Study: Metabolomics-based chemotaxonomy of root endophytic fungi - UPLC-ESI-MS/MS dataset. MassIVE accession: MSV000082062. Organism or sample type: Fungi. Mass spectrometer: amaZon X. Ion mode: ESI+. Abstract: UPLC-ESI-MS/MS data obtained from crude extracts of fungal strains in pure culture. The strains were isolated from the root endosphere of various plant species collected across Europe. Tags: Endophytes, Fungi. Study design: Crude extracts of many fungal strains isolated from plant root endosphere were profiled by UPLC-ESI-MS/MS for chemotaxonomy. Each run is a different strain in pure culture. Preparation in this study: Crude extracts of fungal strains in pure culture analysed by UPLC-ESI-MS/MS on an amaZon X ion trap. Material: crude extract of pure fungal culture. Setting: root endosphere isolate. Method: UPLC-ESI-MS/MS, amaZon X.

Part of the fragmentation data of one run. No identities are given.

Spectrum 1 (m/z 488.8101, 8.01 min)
Mass = 191.073 209.049 435.200 451.126 452.226 453.165 454.222 469.115 470.179 471.200
Height = 171 324 243 119 100 999 268 245 215 562

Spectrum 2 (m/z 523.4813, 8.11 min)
Mass = 311.100 360.213 376.153 410.144 411.162 424.174 425.229 478.206 495.213 496.214
Height = 106 252 132 655 155 335 89 208 999 322

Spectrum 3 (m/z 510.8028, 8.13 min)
Mass = 249.059 283.076 383.086 410.078 481.187 482.161 491.137 492.161 493.200 494.237
Height = 160 241 206 258 295 245 832 293 999 467

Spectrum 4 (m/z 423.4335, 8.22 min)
Mass = 223.059 263.991 295.142 342.147 351.080 369.094 375.241 387.159 404.899 405.190
Height = 313 134 999 97 886 742 103 116 156 179

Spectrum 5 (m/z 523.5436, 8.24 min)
Mass = 281.048 299.070 360.164 410.092 411.115 424.152 425.150 478.170 495.217 496.263
Height = 128 901 348 487 114 456 193 254 999 202

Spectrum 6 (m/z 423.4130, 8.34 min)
Mass = 295.108 308.086 311.039 324.363 351.049 369.085 387.150 404.096 405.192 406.219
Height = 268 142 158 999 126 133 211 196 477 249

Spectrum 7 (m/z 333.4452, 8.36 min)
Mass = 173.178 218.124 221.008 245.241 247.077 276.022 276.711 287.201 297.127 315.051
Height = 85 112 539 109 999 83 112 154 265 128

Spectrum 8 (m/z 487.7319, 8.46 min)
Mass = 191.116 209.098 243.085 423.208 433.171 434.155 451.152 452.169 469.115 469.853
Height = 230 897 118 160 378 109 999 188 698 98

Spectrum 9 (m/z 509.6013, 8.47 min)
Mass = 249.043 264.986 283.031 284.060 353.044 447.207 473.145 491.160 492.164 493.228
Height = 195 180 584 103 294 145 95 999 372 90

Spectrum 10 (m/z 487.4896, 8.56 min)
Mass = 191.086 209.077 225.044 243.039 423.167 433.156 451.166 452.130 469.096 470.146
Height = 319 728 144 137 322 299 999 205 579 129

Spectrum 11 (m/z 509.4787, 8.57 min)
Mass = 191.066 196.083 249.063 265.058 283.034 352.994 354.121 491.153 492.193 493.173
Height = 85 81 193 210 698 253 75 999 263 131

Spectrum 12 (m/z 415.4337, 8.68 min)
Mass = 119.108 120.102 127.010 133.063 247.068 259.017 277.047 279.105 295.034 397.176
Height = 999 75 65 157 80 68 147 57 319 201

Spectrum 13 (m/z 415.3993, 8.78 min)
Mass = 119.108 120.075 127.031 133.087 247.023 259.125 277.110 279.083 295.078 397.172
Height = 999 54 72 203 66 45 66 70 390 196

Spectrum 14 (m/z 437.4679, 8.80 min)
Mass = 303.031 304.069 305.148 323.082 377.151 401.166 402.097 418.154 419.175 428.162
Height = 999 126 115 100 119 148 127 168 439 125

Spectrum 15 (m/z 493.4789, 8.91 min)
Mass = 219.063 301.187 346.172 349.136 394.144 395.137 448.226 449.217 465.234 466.237
Height = 67 101 384 56 930 204 197 89 999 232

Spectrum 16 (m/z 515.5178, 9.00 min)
Mass = 227.198 309.124 459.225 487.194 488.222 496.308 497.273 498.147 499.267 505.696
Height = 100 227 104 999 216 296 194 156 172 100

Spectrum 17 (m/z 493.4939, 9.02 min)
Mass = 301.179 346.135 347.186 394.142 395.150 448.198 465.203 466.242 475.221 477.203
Height = 118 423 112 889 188 271 999 254 219 135

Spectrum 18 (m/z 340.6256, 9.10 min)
Mass = 155.157 184.131 186.213 187.223 200.161 201.168 262.209 321.243 322.261
Height = 64 44 730 106 999 102 45 336 155

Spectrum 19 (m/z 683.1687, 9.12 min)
Mass = 367.081 369.040 513.186 527.155 646.302 647.317 648.276 663.327 664.209 665.258
Height = 140 397 999 157 160 257 116 283 160 157

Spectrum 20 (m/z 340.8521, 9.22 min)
Mass = 137.143 155.159 184.189 186.240 200.182 201.134 303.183 321.220 321.876 322.226
Height = 37 165 56 999 555 126 100 720 38 161

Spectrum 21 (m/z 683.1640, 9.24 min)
Mass = 317.174 369.083 387.141 389.101 535.136 663.277 664.122 664.373 665.281 666.238
Height = 422 449 529 518 447 708 518 550 999 798

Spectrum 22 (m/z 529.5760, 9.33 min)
Mass = 230.086 289.104 355.241 410.232 451.272 484.210 492.272 501.279 502.220 511.208
Height = 103 105 139 367 111 128 124 999 415 185

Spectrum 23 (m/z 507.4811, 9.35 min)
Mass = 315.194 360.170 361.170 394.106 395.087 408.163 409.261 462.193 479.246 480.265
Height = 100 490 68 529 69 519 154 189 999 280

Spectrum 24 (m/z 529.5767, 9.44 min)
Mass = 354.216 355.151 416.262 501.190 502.209 510.321 511.056 511.273 512.333 513.096
Height = 161 196 177 999 369 241 199 327 509 283

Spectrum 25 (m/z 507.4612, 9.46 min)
Mass = 315.143 360.167 361.156 394.152 395.148 408.155 409.208 462.151 479.185 480.280
Height = 87 391 85 384 93 309 176 172 999 228

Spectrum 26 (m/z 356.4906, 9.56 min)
Mass = 140.114 142.182 182.083 183.143 184.188 233.224 261.182 279.180 296.248 338.237
Height = 543 546 310 857 506 367 619 889 999 427

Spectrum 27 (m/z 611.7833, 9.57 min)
Mass = 183.115 233.219 243.207 251.229 261.194 279.198 280.232 297.229 593.430 594.225
Height = 230 93 153 133 250 999 139 351 645 133

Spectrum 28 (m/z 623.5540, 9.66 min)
Mass = 369.109 423.156 424.174 441.165 477.191 495.196 551.173 552.124 569.121 570.101
Height = 487 999 176 208 563 511 950 133 873 233

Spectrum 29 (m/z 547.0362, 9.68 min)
Mass = 343.162 392.161 393.145 471.021 487.044 488.051 502.068 528.307 529.058 530.102
Height = 693 110 851 130 497 150 69 278 999 311

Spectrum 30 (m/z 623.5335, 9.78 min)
Mass = 369.099 423.146 441.159 477.236 495.194 511.190 551.202 569.195 604.245 606.149
Height = 503 999 285 597 607 489 649 536 370 207

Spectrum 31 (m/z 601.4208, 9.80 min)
Mass = 201.040 383.153 401.212 483.239 529.172 554.082 566.272 582.250 583.214 584.277
Height = 418 233 544 179 405 173 180 514 999 519

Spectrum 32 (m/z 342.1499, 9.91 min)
Mass = 155.147 156.119 186.190 187.207 200.121 228.937 263.144 280.165 296.340 323.202
Height = 767 124 999 112 46 39 30 47 58 133

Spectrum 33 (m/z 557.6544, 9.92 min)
Mass = 259.064 261.062 279.228 319.220 403.364 503.451 521.394 522.406 539.371 540.375
Height = 292 160 330 184 271 149 999 417 953 387

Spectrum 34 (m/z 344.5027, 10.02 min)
Mass = 120.086 121.145 268.258 298.157 300.307 301.207 324.327
Height = 999 64 63 35 873 156 39

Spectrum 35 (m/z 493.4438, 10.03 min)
Mass = 233.123 248.949 265.029 267.023 268.020 283.045 284.038 337.004 475.178 476.135
Height = 317 124 396 414 129 999 150 114 967 227

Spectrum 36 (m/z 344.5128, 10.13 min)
Mass = 102.131 120.127 121.063 163.029 186.235 240.253 300.317 301.304 325.264 342.300
Height = 624 960 116 342 588 280 999 199 125 162

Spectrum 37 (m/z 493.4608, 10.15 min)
Mass = 236.089 265.035 267.072 283.057 393.996 448.230 465.138 474.277 475.225 476.211
Height = 354 337 304 910 370 391 504 641 999 685

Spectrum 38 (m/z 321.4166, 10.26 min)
Mass = 121.131 123.126 161.126 177.175 179.121 265.131 266.119 275.217 303.225 304.200
Height = 156 158 125 130 999 955 157 149 687 141

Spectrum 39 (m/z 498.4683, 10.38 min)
Mass = 236.132 480.323 481.329 482.339
Height = 106 999 333 46

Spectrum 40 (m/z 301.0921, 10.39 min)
Mass = 170.887 226.792 241.209 245.033 246.070 275.741 279.053 280.989 281.249 282.115
Height = 119 40 41 999 67 36 49 96 40 142

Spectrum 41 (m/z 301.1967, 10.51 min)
Mass = 155.152 171.063 213.178 239.241 243.022 244.942 271.155 282.240 283.074 283.304
Height = 559 350 371 748 480 999 572 460 556 431

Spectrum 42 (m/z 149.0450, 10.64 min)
Mass = 111.008
Height = 999

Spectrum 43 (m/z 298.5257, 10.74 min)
Mass = 211.178 226.928 243.240 244.113 261.084 279.290 280.114
Height = 152 166 114 45 699 999 46

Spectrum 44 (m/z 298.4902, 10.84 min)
Mass = 183.142 184.102 251.201 261.092 279.166 280.182
Height = 999 177 54 37 662 125

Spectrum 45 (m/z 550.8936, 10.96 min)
Mass = 236.075 237.083 238.093 287.101 294.072 295.089 425.221 465.256 467.164 532.252
Height = 999 111 246 34 449 62 75 58 39 45

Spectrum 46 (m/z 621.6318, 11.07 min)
Mass = 307.093 308.068 309.118 365.167 603.326 604.243 605.108 605.380
Height = 999 123 49 72 112 55 31 41

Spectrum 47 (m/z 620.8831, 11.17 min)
Mass = 499.351 500.319 501.352 539.305 540.321 619.243
Height = 999 282 53 96 37 220

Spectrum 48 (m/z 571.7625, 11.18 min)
Mass = 251.097 252.085 343.193 344.174 552.274 553.368 554.361 555.268
Height = 462 42 999 208 44 77 72 43

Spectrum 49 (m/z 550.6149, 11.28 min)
Mass = 236.042 237.025 270.092 294.076 380.223 448.401 489.210 504.367 532.360 533.297
Height = 999 90 47 138 85 39 43 66 139 68

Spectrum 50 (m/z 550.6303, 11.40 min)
Mass = 236.064 237.074 238.067 294.095 323.265 380.297 503.195 531.245 532.458 533.319
Height = 999 144 135 157 376 112 111 131 142 165

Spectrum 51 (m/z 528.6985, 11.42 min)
Mass = 171.140 255.124 273.112 328.135 469.278 509.341 510.332 511.353 512.266
Height = 60 74 114 47 48 83 999 594 89

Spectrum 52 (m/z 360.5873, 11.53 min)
Mass = 267.806 268.246 269.245 273.116 313.145 341.150 342.279 343.166
Height = 31 999 172 35 43 81 39 107

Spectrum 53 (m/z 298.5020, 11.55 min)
Mass = 113.053 183.092 199.933 213.177 241.208 270.205 278.187 279.169 280.286 281.157
Height = 378 466 345 295 433 422 438 999 269 404

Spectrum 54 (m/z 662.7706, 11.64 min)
Mass = 218.067 336.149 337.161 354.148 449.243 450.248 481.229 549.228 550.235 551.190
Height = 90 687 164 80 256 68 45 999 192 47

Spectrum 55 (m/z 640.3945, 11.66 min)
Mass = 196.125 197.175 214.098 427.237 483.360 527.206 592.364 612.354 620.350 621.361
Height = 999 195 405 288 375 334 143 446 122 521

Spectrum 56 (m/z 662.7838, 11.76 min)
Mass = 236.071 336.109 354.177 449.218 481.257 543.370 549.212 550.239 551.298 644.297
Height = 195 676 167 311 205 711 999 332 237 172

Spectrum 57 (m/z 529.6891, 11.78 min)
Mass = 154.087 171.081 255.076 273.104 312.272 349.106 510.356 511.294 512.306 513.319
Height = 71 165 170 65 204 134 383 999 521 160

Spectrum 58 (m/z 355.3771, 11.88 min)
Mass = 174.058 245.142 246.219 247.176 263.197 264.198 281.134 336.259 337.248 338.271
Height = 124 685 124 108 999 149 133 70 952 203

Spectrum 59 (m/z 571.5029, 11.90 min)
Mass = 251.093 311.310 343.225 344.166 345.178 346.206 371.199 553.308 554.360 555.119
Height = 733 101 999 129 315 62 170 579 278 64

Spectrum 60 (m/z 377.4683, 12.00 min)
Mass = 133.053 177.006 195.031 237.171 250.087 251.063 253.131 279.155 293.144 348.213
Height = 362 249 999 209 222 359 222 239 860 254
